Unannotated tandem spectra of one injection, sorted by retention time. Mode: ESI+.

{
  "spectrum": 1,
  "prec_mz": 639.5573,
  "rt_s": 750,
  "peak_list": [[137.0100,200],[153.0058,160],[155.0190,339],[171.0132,1000],[229.0023,164],[233.0001,136],[389.2946,207],[407.3003,491],[408.2990,156],[409.3111,160],[601.4879,558],[602.4871,181],[637.5351,124],[639.5591,833]]
}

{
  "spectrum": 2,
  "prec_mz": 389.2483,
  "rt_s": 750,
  "peak_list": [[153.0028,149],[155.0191,223],[189.0264,168],[238.9055,173],[266.9973,183],[281.0941,139],[299.1775,173],[343.6833,139],[365.7212,178],[367.1757,163],[377.2733,233],[387.2400,228],[387.2776,173],[389.2495,1000]]
}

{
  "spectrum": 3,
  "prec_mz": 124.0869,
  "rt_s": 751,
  "peak_list": [[83.0594,7],[124.0866,1000]]
}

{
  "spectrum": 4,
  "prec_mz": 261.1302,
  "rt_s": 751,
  "peak_list": [[81.0693,54],[85.1043,66],[129.0766,43],[161.0934,51],[165.1115,51],[176.0018,66],[177.1219,77],[180.9438,61],[184.0380,38],[227.0529,61],[245.1547,41],[259.1760,61],[261.1309,1000]]
}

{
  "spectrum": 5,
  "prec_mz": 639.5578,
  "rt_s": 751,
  "peak_list": [[137.0089,204],[153.0021,494],[155.0195,258],[171.0136,1000],[207.0876,225],[213.0018,306],[229.0012,174],[389.2908,455],[391.3071,158],[407.3017,652],[408.2964,172],[409.2890,172],[601.4905,821],[639.5562,977]]
}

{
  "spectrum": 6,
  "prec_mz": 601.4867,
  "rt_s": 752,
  "peak_list": [[179.0007,66],[194.9951,110],[196.9738,43],[197.0124,170],[198.9901,84],[210.9877,42],[213.0077,183],[214.9861,109],[229.0013,192],[231.0170,55],[247.0099,76],[267.0906,63],[281.1039,53],[601.4868,1000]]
}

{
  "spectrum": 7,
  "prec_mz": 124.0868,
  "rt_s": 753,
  "peak_list": [[123.0914,117],[123.9642,43],[124.0086,5],[124.0383,17],[124.0867,1000]]
}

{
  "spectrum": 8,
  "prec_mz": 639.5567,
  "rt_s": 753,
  "peak_list": [[137.0096,200],[153.0022,319],[155.0189,315],[171.0137,1000],[172.0121,200],[179.0020,174],[214.9869,149],[229.0021,149],[390.2865,194],[391.3044,139],[407.3001,442],[601.4863,745],[602.4877,263],[639.5568,812]]
}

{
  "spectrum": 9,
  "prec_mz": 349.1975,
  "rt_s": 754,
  "peak_list": [[77.0050,66],[85.1022,50],[138.9778,54],[148.0894,57],[151.0959,52],[172.0858,63],[178.0466,52],[238.0979,48],[239.1102,50],[280.1530,61],[288.1135,75],[347.1326,68],[347.1794,560],[349.1960,1000]]
}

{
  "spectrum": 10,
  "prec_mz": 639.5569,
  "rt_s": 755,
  "peak_list": [[137.0081,429],[153.0035,272],[155.0195,177],[171.0135,531],[194.9952,111],[197.0107,111],[389.2896,192],[391.3069,131],[405.2859,142],[407.2961,420],[408.3040,109],[601.4880,666],[602.4881,192],[639.5492,1000]]
}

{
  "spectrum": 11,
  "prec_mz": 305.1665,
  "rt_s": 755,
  "peak_list": [[91.0522,162],[172.0517,238],[212.1623,225],[212.2414,737],[213.2438,250],[215.1765,238],[219.9892,325],[229.1716,288],[236.0990,238],[303.1866,1000]]
}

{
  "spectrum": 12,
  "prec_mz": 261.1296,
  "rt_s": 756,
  "peak_list": [[129.1246,86],[135.9747,83],[137.1092,112],[154.9669,61],[179.0831,112],[199.0688,83],[200.0665,76],[201.1116,83],[215.1355,86],[215.8820,94],[216.1204,147],[217.8888,61],[237.0950,61],[261.1299,1000]]
}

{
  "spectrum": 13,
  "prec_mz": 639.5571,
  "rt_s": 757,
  "peak_list": [[137.0076,159],[153.0027,228],[155.0216,194],[171.0140,760],[172.0143,189],[173.0095,110],[194.9942,140],[213.0009,154],[389.2872,215],[407.3023,379],[408.3026,169],[601.4874,502],[602.4950,176],[639.5572,1000]]
}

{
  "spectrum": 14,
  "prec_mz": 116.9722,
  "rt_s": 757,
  "peak_list": [[75.0490,90],[114.9559,62],[116.9721,1000]]
}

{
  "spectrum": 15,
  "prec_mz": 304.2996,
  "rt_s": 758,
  "peak_list": [[91.0559,61],[149.1315,117],[185.0314,101],[196.9554,69],[212.2396,243],[257.9946,85],[302.3008,65],[304.3021,1000]]
}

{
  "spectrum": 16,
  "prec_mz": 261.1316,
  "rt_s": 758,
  "peak_list": [[86.9403,86],[111.0814,83],[130.0752,71],[161.1323,53],[177.0072,71],[178.0959,59],[178.1268,62],[185.0414,59],[189.0885,56],[193.1212,71],[215.1084,74],[227.0522,65],[246.0630,77],[261.1329,1000]]
}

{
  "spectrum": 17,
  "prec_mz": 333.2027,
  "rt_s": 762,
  "peak_list": [[86.0946,87],[138.1259,76],[156.0236,87],[161.0211,62],[209.0210,73],[221.1168,101],[230.0398,59],[245.0914,70],[250.8716,67],[272.0983,73],[292.1073,59],[317.1972,67],[331.2044,169],[333.2012,1000]]
}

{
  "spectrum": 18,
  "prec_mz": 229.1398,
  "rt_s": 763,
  "peak_list": [[113.0311,23],[119.9745,25],[126.0520,21],[142.9883,27],[143.9794,21],[148.0863,26],[149.0688,26],[150.0777,29],[163.9631,24],[164.9639,31],[186.9798,58],[189.1248,22],[211.1272,61],[229.1403,1000]]
}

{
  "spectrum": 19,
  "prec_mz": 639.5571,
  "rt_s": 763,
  "peak_list": [[137.0087,252],[153.0030,230],[155.0207,195],[171.0107,375],[194.9964,150],[213.0054,173],[389.2956,142],[391.2979,168],[407.3022,398],[408.3084,127],[601.4849,462],[602.4949,142],[637.5407,132],[639.5550,1000]]
}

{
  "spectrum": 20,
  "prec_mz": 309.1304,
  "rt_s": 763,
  "peak_list": [[85.0989,74],[123.0497,106],[162.0969,89],[172.1726,67],[173.0066,64],[177.1689,113],[178.1693,110],[180.0619,71],[195.1269,60],[269.0003,89],[274.0893,60],[291.1993,71],[307.1921,546],[309.1288,1000]]
}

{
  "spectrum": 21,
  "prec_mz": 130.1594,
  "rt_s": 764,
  "peak_list": [[78.0117,69],[87.0539,79],[87.0918,72],[126.9659,134],[130.1598,1000]]
}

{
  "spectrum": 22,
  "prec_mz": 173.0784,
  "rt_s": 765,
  "peak_list": [[86.0989,53],[114.0670,46],[130.0604,310],[155.0607,51],[173.0788,1000]]
}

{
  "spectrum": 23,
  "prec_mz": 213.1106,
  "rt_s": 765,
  "peak_list": [[84.0394,124],[95.0679,115],[129.0751,129],[140.0393,180],[147.0029,101],[150.0817,129],[195.1315,203],[198.1075,189],[213.1132,1000]]
}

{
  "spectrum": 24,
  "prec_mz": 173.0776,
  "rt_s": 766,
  "peak_list": [[89.9675,62],[130.0622,155],[131.0632,49],[155.0658,43],[156.9417,37],[159.1035,39],[173.0778,1000]]
}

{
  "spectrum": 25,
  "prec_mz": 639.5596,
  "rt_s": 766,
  "peak_list": [[137.0063,310],[153.0025,335],[171.0116,525],[172.0156,283],[213.0079,161],[229.0034,188],[389.2931,195],[390.2888,125],[391.2956,140],[405.2909,136],[407.2937,240],[408.3041,213],[601.4891,468],[639.5577,1000]]
}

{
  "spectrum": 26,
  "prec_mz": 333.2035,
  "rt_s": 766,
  "peak_list": [[125.0707,72],[156.0714,125],[219.1426,66],[231.0479,85],[242.1548,92],[247.2227,108],[266.2708,92],[308.7198,108],[314.0850,69],[317.1996,66],[317.2741,69],[329.8480,72],[331.2115,95],[333.2032,1000]]
}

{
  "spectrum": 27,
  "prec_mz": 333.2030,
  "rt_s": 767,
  "peak_list": [[232.1329,107],[234.0766,131],[241.2721,63],[275.2645,107],[286.8829,102],[296.0731,136],[302.2897,68],[307.2191,296],[314.0780,97],[317.8177,68],[331.1281,102],[331.1808,68],[331.2180,146],[333.2039,1000]]
}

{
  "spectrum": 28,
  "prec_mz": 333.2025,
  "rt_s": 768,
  "peak_list": [[107.0833,60],[158.9610,57],[161.0146,63],[178.9462,90],[230.1450,74],[236.0492,74],[240.2701,117],[247.0935,68],[278.2269,87],[286.8721,57],[287.9108,76],[314.0858,134],[331.2122,145],[333.2042,1000]]
}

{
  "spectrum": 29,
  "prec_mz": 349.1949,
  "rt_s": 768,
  "peak_list": [[113.0604,58],[122.0954,69],[133.0898,89],[151.0922,78],[216.9808,102],[220.0585,89],[237.1463,66],[293.2047,69],[303.1574,66],[325.9008,66],[347.1494,80],[347.1796,521],[347.3027,58],[349.1927,1000]]
}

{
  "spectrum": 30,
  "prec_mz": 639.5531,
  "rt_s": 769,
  "peak_list": [[137.0053,170],[153.0016,181],[155.0195,394],[171.0136,626],[185.1306,104],[197.0062,219],[198.0132,139],[247.0125,108],[389.2898,179],[391.3009,95],[407.3001,635],[601.4806,571],[637.5347,206],[639.5515,1000]]
}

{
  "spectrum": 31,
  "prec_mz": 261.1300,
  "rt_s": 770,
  "peak_list": [[111.1174,96],[124.0382,140],[184.0378,227],[203.0865,109],[219.1256,118],[228.8731,131],[229.0344,96],[230.8721,105],[235.0926,87],[243.8852,100],[244.1720,83],[249.9209,96],[256.8853,109],[261.1301,1000]]
}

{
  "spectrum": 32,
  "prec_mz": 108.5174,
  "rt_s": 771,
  "peak_list": [[80.9383,547],[98.9508,1000],[99.5102,509],[108.5164,377]]
}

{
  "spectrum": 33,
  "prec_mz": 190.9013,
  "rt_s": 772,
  "peak_list": [[104.0077,276],[107.0567,793],[123.9701,310],[132.9864,448],[148.0871,1000],[149.0835,414],[151.1176,397],[160.0774,362],[166.9673,414],[167.9360,293],[173.0680,552]]
}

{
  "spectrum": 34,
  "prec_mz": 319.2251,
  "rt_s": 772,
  "peak_list": [[219.0206,97],[241.1230,120],[261.0951,45],[261.1498,84],[262.1150,91],[264.9059,58],[269.0675,74],[279.1226,68],[282.2766,91],[317.1124,45],[319.2242,1000]]
}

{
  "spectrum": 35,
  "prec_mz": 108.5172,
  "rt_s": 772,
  "peak_list": [[97.9484,357],[98.0118,571],[98.9502,595],[106.0192,1000]]
}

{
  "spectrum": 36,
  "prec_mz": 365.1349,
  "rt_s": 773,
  "peak_list": [[116.9923,32],[125.0299,39],[151.1508,44],[154.0921,33],[191.1273,52],[237.1290,34],[247.0097,100],[283.0840,31],[298.9648,31],[304.3728,51],[332.1767,41],[363.1750,123],[363.2486,52],[365.1350,1000]]
}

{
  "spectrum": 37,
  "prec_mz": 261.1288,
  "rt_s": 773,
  "peak_list": [[96.0813,94],[172.9532,116],[188.8417,88],[193.8745,79],[198.9546,135],[203.1996,88],[204.0989,91],[214.8738,85],[216.9668,132],[227.0604,101],[228.9023,116],[232.1483,69],[233.9074,76],[261.1288,1000]]
}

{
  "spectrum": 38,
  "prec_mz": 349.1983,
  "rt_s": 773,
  "peak_list": [[161.0607,60],[223.0819,49],[240.1200,57],[249.8781,44],[263.1478,52],[279.1186,52],[331.1782,36],[347.1345,138],[347.1819,289],[349.1998,1000]]
}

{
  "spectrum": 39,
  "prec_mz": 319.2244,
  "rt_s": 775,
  "peak_list": [[95.0825,50],[121.0992,77],[186.1187,65],[226.8070,59],[235.1606,59],[237.1103,53],[253.0899,71],[257.2406,77],[281.1561,47],[296.8917,38],[317.1543,112],[319.2218,1000]]
}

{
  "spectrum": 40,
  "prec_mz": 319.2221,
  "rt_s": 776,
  "peak_list": [[85.0653,171],[167.0778,98],[181.0883,185],[237.1086,102],[239.0722,107],[239.1637,146],[247.9656,107],[317.1252,259],[317.2516,137],[319.2236,1000]]
}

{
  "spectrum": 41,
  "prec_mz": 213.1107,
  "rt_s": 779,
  "peak_list": [[100.9308,90],[129.0446,130],[130.0459,83],[130.0860,127],[131.0564,83],[186.0796,57],[188.9251,67],[195.1181,107],[196.1339,73],[213.1105,1000]]
}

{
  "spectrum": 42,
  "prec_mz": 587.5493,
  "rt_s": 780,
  "peak_list": [[201.0946,22],[209.0475,27],[226.0357,19],[229.0358,20],[284.2964,29],[300.2723,33],[330.8564,31],[437.1921,23],[583.6334,26],[584.0182,23],[584.5471,45],[585.3906,34],[585.5287,28],[587.5481,1000]]
}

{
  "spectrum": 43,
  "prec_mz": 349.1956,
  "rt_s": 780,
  "peak_list": [[107.0667,156],[109.9721,98],[209.1049,62],[229.1046,66],[251.0864,105],[279.1747,70],[303.2379,145],[307.2059,70],[331.1841,82],[347.0921,55],[347.1831,586],[347.2610,129],[349.1966,1000]]
}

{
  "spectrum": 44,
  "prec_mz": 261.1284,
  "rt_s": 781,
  "peak_list": [[87.9755,52],[90.9757,40],[108.9891,50],[123.0543,52],[147.1378,119],[165.0914,50],[175.0888,52],[189.1074,83],[201.1351,48],[219.0985,52],[227.0582,48],[237.1493,69],[238.0068,48],[261.1284,1000]]
}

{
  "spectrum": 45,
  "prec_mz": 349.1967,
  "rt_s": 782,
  "peak_list": [[133.1014,102],[148.9607,87],[149.0357,65],[154.9757,105],[155.0811,65],[249.1210,68],[289.1408,68],[291.1567,99],[310.1655,81],[328.0360,74],[331.2162,90],[347.1774,501],[347.2550,87],[349.1945,1000]]
}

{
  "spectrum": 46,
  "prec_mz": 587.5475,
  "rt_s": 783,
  "peak_list": [[81.0719,21],[174.1007,21],[221.1171,17],[229.0035,15],[285.9833,18],[309.3274,15],[393.4146,15],[533.3532,30],[540.9471,19],[544.2047,15],[584.5406,25],[585.4180,23],[585.5333,33],[587.5511,1000]]
}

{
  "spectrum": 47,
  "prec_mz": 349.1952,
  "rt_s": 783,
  "peak_list": [[163.0702,80],[174.9833,57],[188.9958,54],[215.0737,60],[237.0871,60],[262.1283,80],[263.1357,69],[326.9614,63],[329.1570,83],[330.0786,60],[347.1514,103],[347.1872,473],[347.2755,100],[349.1985,1000]]
}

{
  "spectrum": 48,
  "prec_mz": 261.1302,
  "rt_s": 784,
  "peak_list": [[149.0623,89],[150.0670,76],[161.9657,118],[164.0895,143],[175.9998,80],[189.0959,97],[194.9313,97],[196.9751,148],[201.0968,110],[206.1146,93],[220.1085,114],[245.0647,101],[246.0698,110],[261.1310,1000]]
}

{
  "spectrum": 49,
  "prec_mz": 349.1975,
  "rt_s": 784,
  "peak_list": [[132.9900,130],[157.0803,156],[221.1321,182],[254.1706,273],[268.0629,97],[290.0289,117],[298.3098,97],[308.2195,143],[331.1928,91],[335.1231,175],[347.1246,104],[347.1761,1000],[347.2313,136],[347.2874,110]]
}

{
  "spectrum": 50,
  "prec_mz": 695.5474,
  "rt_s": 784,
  "peak_list": [[233.1719,65],[286.6861,56],[293.2175,54],[345.9075,62],[449.3547,64],[666.9642,66],[681.0571,56],[681.5562,88],[682.5605,69],[691.4004,57],[692.5016,60],[693.5261,698],[693.6343,79],[695.5439,1000]]
}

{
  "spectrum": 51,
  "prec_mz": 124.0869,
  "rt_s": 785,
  "peak_list": [[83.0594,6],[124.0867,1000]]
}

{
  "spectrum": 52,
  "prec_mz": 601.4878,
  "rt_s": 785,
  "peak_list": [[164.9848,55],[179.0014,67],[194.9952,79],[197.0124,242],[198.0087,68],[198.9902,131],[210.9915,96],[213.0069,314],[214.9900,96],[229.0006,223],[229.9994,68],[247.0119,111],[281.1060,104],[601.4857,1000]]
}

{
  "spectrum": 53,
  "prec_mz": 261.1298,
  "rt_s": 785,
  "peak_list": [[165.0906,143],[170.9945,73],[172.0923,76],[220.0993,53],[227.0584,73],[238.0043,64],[244.1449,56],[251.9121,91],[261.1290,1000]]
}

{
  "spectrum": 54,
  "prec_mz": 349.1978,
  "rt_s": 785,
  "peak_list": [[151.1006,64],[219.0757,52],[225.1138,39],[289.1277,31],[322.1787,39],[322.2099,52],[331.1473,60],[333.1960,39],[346.7486,35],[347.0705,33],[347.1827,471],[347.2558,50],[349.1967,1000]]
}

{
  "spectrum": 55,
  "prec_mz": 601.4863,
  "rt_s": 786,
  "peak_list": [[179.0018,89],[180.9792,71],[194.9949,136],[196.9732,66],[197.0109,290],[198.9900,101],[210.9902,77],[213.0061,167],[214.9865,94],[215.0071,65],[229.0010,120],[247.0140,66],[267.0893,64],[601.4854,1000]]
}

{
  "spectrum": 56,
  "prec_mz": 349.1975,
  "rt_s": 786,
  "peak_list": [[137.0571,58],[229.1426,75],[251.0345,55],[262.0423,52],[287.1527,63],[289.1467,49],[291.1484,84],[306.9851,43],[321.2550,52],[335.2879,95],[347.1455,107],[347.1785,245],[347.2507,144],[349.1939,1000]]
}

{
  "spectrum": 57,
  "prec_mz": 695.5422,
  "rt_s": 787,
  "peak_list": [[214.1445,40],[280.3030,40],[329.7143,50],[511.8040,45],[582.3904,42],[639.3901,41],[678.5463,42],[681.5146,52],[691.0090,42],[692.4483,41],[692.5151,88],[693.4656,70],[693.5247,538],[695.5414,1000]]
}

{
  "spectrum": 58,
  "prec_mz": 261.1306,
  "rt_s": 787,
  "peak_list": [[90.9760,97],[123.0408,105],[131.0492,97],[147.0798,118],[148.1400,114],[154.9615,89],[156.9634,152],[173.0925,93],[194.9108,101],[206.1192,93],[212.0253,148],[220.1651,110],[227.0529,97],[261.1309,1000]]
}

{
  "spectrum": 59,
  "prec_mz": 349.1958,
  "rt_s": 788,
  "peak_list": [[140.9772,102],[205.1133,80],[218.1243,109],[222.0368,95],[235.0926,73],[280.0864,69],[281.1777,102],[289.1599,69],[296.8891,69],[326.9631,80],[347.1399,40],[347.1831,167],[347.3026,62],[349.1968,1000]]
}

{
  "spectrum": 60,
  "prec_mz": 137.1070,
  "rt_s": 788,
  "peak_list": [[79.0189,506],[137.1086,1000]]
}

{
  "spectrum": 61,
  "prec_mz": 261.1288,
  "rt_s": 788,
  "peak_list": [[90.9775,111],[133.0615,59],[136.0871,76],[137.1047,82],[144.0973,62],[147.1429,111],[162.1269,82],[193.1262,59],[202.1109,88],[216.9172,56],[227.0576,62],[245.1579,114],[259.1208,94],[261.1308,1000]]
}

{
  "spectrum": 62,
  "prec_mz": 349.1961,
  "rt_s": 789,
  "peak_list": [[90.9818,169],[194.2060,81],[212.8156,107],[251.9743,140],[263.1297,74],[279.1564,110],[284.2451,88],[290.2422,81],[310.9483,96],[311.0839,103],[347.1858,522],[347.2573,121],[347.2845,140],[349.1982,1000]]
}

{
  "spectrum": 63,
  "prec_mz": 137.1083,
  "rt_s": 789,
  "peak_list": [[79.0054,451],[79.0206,1000],[121.0895,431]]
}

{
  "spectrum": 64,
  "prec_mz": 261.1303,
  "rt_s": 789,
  "peak_list": [[79.0234,90],[132.9911,103],[175.1454,103],[188.1202,76],[193.9982,117],[203.0959,211],[205.1088,108],[216.0008,135],[216.1487,85],[221.9639,108],[245.1691,90],[251.8888,121],[259.1082,81],[261.1310,1000]]
}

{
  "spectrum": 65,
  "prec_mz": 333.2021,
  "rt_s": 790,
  "peak_list": [[91.0416,44],[91.0538,42],[121.0994,47],[123.1152,40],[165.0918,47],[232.1162,38],[240.2700,151],[272.0705,58],[277.1547,56],[288.1348,51],[295.1855,80],[314.0919,33],[331.2068,44],[333.2019,1000]]
}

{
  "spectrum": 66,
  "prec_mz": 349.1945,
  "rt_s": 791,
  "peak_list": [[155.0218,39],[237.0508,43],[237.1561,54],[259.0455,49],[273.1412,45],[305.2107,32],[306.2050,39],[316.1015,65],[331.2146,32],[332.1855,45],[347.1389,77],[347.1830,355],[347.2937,45],[349.1978,1000]]
}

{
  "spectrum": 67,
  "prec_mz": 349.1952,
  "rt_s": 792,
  "peak_list": [[102.1262,77],[165.0716,68],[173.0071,108],[234.0741,77],[270.0663,74],[305.2591,108],[312.1058,99],[315.0453,99],[329.1089,59],[331.1578,71],[347.1811,539],[347.3017,93],[347.3354,68],[349.1997,1000]]
}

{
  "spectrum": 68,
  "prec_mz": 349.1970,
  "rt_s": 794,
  "peak_list": [[121.0085,62],[144.9849,77],[155.0019,42],[161.0585,98],[298.1479,59],[307.1122,39],[325.2103,74],[330.0831,45],[333.2110,89],[338.1833,68],[346.9789,71],[347.1859,507],[347.2495,56],[349.1965,1000]]
}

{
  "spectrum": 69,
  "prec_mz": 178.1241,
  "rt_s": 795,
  "peak_list": [[101.0040,42],[110.0721,77],[120.0848,60],[178.1220,1000]]
}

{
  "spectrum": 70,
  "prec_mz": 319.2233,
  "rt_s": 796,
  "peak_list": [[75.8946,180],[159.1035,98],[184.8842,128],[187.0227,113],[192.8966,86],[242.1822,98],[260.0115,68],[284.1386,124],[286.1429,75],[297.0267,113],[317.1230,248],[317.1635,71],[317.2227,132],[319.2259,1000]]
}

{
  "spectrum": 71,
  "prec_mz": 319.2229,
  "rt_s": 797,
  "peak_list": [[118.0639,160],[133.0873,78],[172.0634,86],[181.9413,86],[252.8596,105],[273.1389,109],[279.1883,78],[285.0690,47],[285.8939,74],[286.1364,62],[308.8978,55],[317.1254,94],[317.1630,78],[319.2261,1000]]
}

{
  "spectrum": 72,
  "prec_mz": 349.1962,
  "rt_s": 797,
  "peak_list": [[122.1061,64],[136.0461,41],[151.0286,46],[169.0899,53],[179.0310,44],[207.0592,51],[239.1121,67],[293.1760,67],[308.9481,57],[309.0999,51],[333.2133,44],[347.1867,320],[347.2961,51],[349.1957,1000]]
}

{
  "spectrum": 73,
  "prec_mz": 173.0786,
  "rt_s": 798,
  "peak_list": [[113.0731,34],[130.0622,147],[173.0802,1000]]
}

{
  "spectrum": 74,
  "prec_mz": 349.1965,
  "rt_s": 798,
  "peak_list": [[132.9890,47],[165.0934,61],[201.1033,61],[223.1060,58],[225.1183,63],[230.0232,63],[240.1141,63],[242.1246,118],[306.8921,47],[309.9516,58],[332.1864,61],[347.1860,353],[347.2167,82],[349.1987,1000]]
}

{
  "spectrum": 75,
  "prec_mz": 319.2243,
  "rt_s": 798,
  "peak_list": [[150.1118,53],[210.8690,61],[216.9145,61],[251.0824,53],[269.0701,53],[277.1352,32],[278.2599,85],[296.0571,79],[307.1379,35],[317.2035,70],[319.2243,1000]]
}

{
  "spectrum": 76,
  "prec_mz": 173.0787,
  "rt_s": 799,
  "peak_list": [[90.9814,81],[100.0745,60],[117.0519,48],[130.0572,38],[131.0629,33],[133.9284,31],[148.9224,37],[150.9910,50],[156.0761,38],[173.0781,1000]]
}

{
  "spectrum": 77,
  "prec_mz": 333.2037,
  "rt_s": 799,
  "peak_list": [[194.0914,50],[204.0862,55],[205.0241,58],[240.2672,76],[241.2739,101],[288.0701,53],[289.2249,55],[291.2325,73],[296.0647,63],[314.0889,65],[315.2179,48],[319.1932,53],[331.2096,212],[333.2030,1000]]
}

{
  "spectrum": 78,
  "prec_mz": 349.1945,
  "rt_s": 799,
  "peak_list": [[81.0320,78],[128.9867,56],[166.0849,105],[177.1274,75],[197.0476,124],[235.0677,59],[235.0951,82],[288.1536,91],[302.0599,105],[307.1691,65],[324.9553,56],[347.1813,529],[347.3370,56],[349.1960,1000]]
}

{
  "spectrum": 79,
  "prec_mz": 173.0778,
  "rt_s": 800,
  "peak_list": [[105.9214,63],[130.0600,48],[144.0827,28],[173.0781,1000]]
}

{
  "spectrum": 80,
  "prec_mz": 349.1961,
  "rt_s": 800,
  "peak_list": [[90.9734,69],[197.0642,55],[213.1154,63],[250.0680,47],[267.1681,129],[277.1402,58],[290.1400,55],[291.1525,74],[308.9506,99],[322.1857,55],[343.3448,71],[347.1829,667],[347.2947,71],[349.1937,1000]]
}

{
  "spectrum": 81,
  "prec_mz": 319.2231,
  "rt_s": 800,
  "peak_list": [[82.9433,103],[152.0922,106],[189.0840,110],[218.0847,81],[237.1122,84],[249.0515,81],[270.2725,146],[275.1853,95],[277.1541,84],[277.2152,154],[299.1414,106],[317.1129,234],[317.2138,99],[319.2231,1000]]
}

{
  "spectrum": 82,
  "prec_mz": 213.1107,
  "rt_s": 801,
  "peak_list": [[130.0540,104],[131.0236,111],[136.0839,111],[170.1917,87],[172.0811,80],[179.0911,66],[195.1285,59],[213.1141,1000]]
}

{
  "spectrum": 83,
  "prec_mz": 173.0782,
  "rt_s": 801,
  "peak_list": [[128.1441,49],[130.0606,167],[133.9281,58],[147.0851,26],[173.0785,1000]]
}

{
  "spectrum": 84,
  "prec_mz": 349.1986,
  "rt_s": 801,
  "peak_list": [[81.0309,55],[155.0185,79],[221.1152,46],[238.9427,48],[266.9815,35],[282.2744,57],[287.3383,81],[307.2567,48],[320.9524,42],[347.0959,37],[347.1215,61],[347.1880,237],[347.2699,105],[349.1961,1000]]
}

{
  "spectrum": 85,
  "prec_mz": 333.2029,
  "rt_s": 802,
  "peak_list": [[91.0558,67],[104.0598,34],[124.1581,30],[240.2655,106],[243.9819,45],[252.1403,31],[260.1993,33],[291.1987,27],[291.9441,27],[293.1216,27],[296.0927,48],[330.0866,34],[331.2044,64],[333.2061,1000]]
}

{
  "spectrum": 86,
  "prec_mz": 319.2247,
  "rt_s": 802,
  "peak_list": [[101.0694,65],[118.9749,72],[142.1035,78],[183.9715,100],[186.0527,75],[191.0701,109],[255.8560,69],[258.1437,87],[277.2065,59],[300.2553,78],[306.0516,65],[317.2441,112],[319.2250,1000]]
}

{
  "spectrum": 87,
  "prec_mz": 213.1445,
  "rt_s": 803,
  "peak_list": [[130.0858,445],[131.0846,307],[146.0693,347],[147.0203,247],[150.0733,168],[170.9175,218],[175.1093,198],[177.0882,208],[198.1109,218],[213.1416,1000]]
}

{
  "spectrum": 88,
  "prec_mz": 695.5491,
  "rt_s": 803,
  "peak_list": [[90.9223,42],[131.1058,44],[204.0503,58],[224.1724,47],[227.1781,44],[286.9672,42],[307.9576,55],[359.2175,44],[692.5183,48],[692.9834,50],[693.3825,64],[693.4595,76],[693.5242,353],[695.5428,1000]]
}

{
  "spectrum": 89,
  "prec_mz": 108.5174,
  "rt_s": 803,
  "peak_list": [[80.9358,615],[98.0159,1000],[98.9508,885]]
}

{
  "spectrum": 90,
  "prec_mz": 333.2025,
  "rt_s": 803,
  "peak_list": [[93.0703,68],[101.0728,54],[196.9414,59],[216.1719,43],[219.2125,43],[240.2668,259],[241.2716,77],[246.0373,82],[248.0512,48],[258.1616,52],[262.9414,100],[331.1133,54],[331.1940,95],[333.2011,1000]]
}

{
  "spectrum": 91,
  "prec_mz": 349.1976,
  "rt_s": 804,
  "peak_list": [[148.1092,96],[151.1479,96],[215.1259,73],[228.9305,69],[263.0591,88],[269.0734,65],[291.1634,54],[293.2144,92],[309.1438,80],[345.9066,61],[347.1833,904],[347.2242,100],[347.2550,130],[349.1944,1000]]
}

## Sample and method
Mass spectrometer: maXis
Run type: blank
Data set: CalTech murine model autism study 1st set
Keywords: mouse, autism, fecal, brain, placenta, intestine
